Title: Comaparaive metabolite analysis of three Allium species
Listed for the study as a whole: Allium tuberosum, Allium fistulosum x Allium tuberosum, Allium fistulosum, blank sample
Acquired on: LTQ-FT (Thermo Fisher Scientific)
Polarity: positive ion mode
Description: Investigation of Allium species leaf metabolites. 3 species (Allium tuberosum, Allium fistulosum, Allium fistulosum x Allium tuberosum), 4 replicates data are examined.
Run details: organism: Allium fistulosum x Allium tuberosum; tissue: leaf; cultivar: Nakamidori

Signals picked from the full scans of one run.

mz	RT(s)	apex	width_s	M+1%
308.001	3120	4.0e4	11	-
374.304	3120	3.2e4	7	-
371.102	3120	3.0e4	38	-
768.566	3120	3.0e4	26	-
378.040	3122	5.2e4	32	-
607.267	3122	3.1e4	170	-
742.199	3122	2.7e4	232	-
589.485	3122	2.7e4	27	-
537.160	3122	2.1e4	23	-
999.297	3122	1.9e4	52	-
630.204	3122	1.6e4	61	-
380.038	3124	2.2e4	27	-
1360.824	3124	1.6e4	13	-
732.549	3124	1.3e4	16	-
729.353	3125	2.7e4	16	-
810.438	3125	2.3e4	36	-
311.995	3125	2.0e4	22	-
1141.629	3125	1.9e4	18	-
751.539	3125	1.9e4	19	-
769.570	3125	1.6e4	14	-
555.168	3125	1.5e4	64	-
352.322	3127	7.7e4	10	25
778.233	3127	3.9e4	113	-
727.355	3127	3.3e4	14	-
609.316	3127	1.8e4	10	-
308.566	3127	1.7e4	20	-
1168.267	3127	1.5e4	41	-
374.304	3129	6.8e4	12	-
725.621	3129	4.7e4	12	52
960.574	3129	2.7e4	14	62
379.039	3131	1.1e5	18	-
1124.725	3131	2.4e4	35	-
998.296	3131	2.4e4	64	-
383.364	3131	1.8e4	12	-
630.194	3133	6.8e4	141	30
790.252	3133	5.5e4	76	-
850.257	3133	5.3e4	135	-
797.166	3133	4.6e4	57	-
308.001	3133	4.4e4	21	-
586.497	3133	4.2e4	16	-
925.276	3133	3.3e4	77	79
718.428	3133	1.7e4	22	-
280.249	3133	1.6e4	43	-
793.249	3133	1.3e4	74	-
776.237	3134	1.0e5	145	-
716.571	3134	2.9e4	26	51
1019.225	3134	2.4e4	39	-
1000.294	3134	2.2e4	60	72
948.205	3134	1.7e4	14	-
526.433	3134	1.6e4	19	-
1037.277	3134	1.5e4	24	-
1095.244	3136	3.8e4	38	58
938.292	3136	3.7e4	56	64
1123.720	3136	3.5e4	12	-
723.146	3136	3.5e4	72	-
554.169	3136	3.2e4	122	-
797.403	3136	2.2e4	19	-
1078.271	3136	1.7e4	31	-
419.296	3136	1.7e4	10	-
1186.189	3136	1.5e4	18	-
1093.245	3138	5.4e4	44	-
945.206	3138	3.8e4	47	-
739.356	3138	3.8e4	58	-
401.285	3138	3.2e4	14	-
798.166	3138	2.5e4	49	76
1125.653	3138	2.3e4	44	-
611.159	3138	1.5e4	59	-
311.996	3138	1.5e4	29	-
1146.337	3138	1.4e4	31	-
871.186	3140	5.0e4	37	57
813.376	3140	3.5e4	30	46
723.382	3140	2.5e4	28	-
1253.541	3140	2.3e4	70	-
644.209	3140	2.2e4	67	-
1021.224	3140	2.2e4	19	-
1089.331	3140	1.7e4	41	-
1013.313	3140	1.5e4	37	-
853.253	3140	1.4e4	49	-
718.229	3141	3.1e4	64	42
702.202	3141	3.0e4	49	-
824.556	3141	2.6e4	19	-
705.213	3141	2.0e4	112	-
1169.264	3141	1.9e4	38	-
1077.271	3141	1.5e4	31	-
611.280	3141	1.5e4	21	-
1123.592	3141	1.4e4	24	-
1094.246	3143	4.3e4	42	-
829.513	3143	3.6e4	14	-
946.207	3143	3.2e4	46	93
1167.266	3143	1.6e4	33	-
610.214	3143	1.5e4	19	-
540.605	3143	1.4e4	30	-
792.249	3145	2.5e4	59	-
1075.314	3145	2.4e4	60	-
1022.225	3145	1.5e4	26	-
482.407	3145	1.4e4	14	-
271.188	3145	1.3e4	24	-
629.196	3146	7.7e4	159	-
609.523	3146	5.6e4	26	32
864.273	3146	5.3e4	63	-
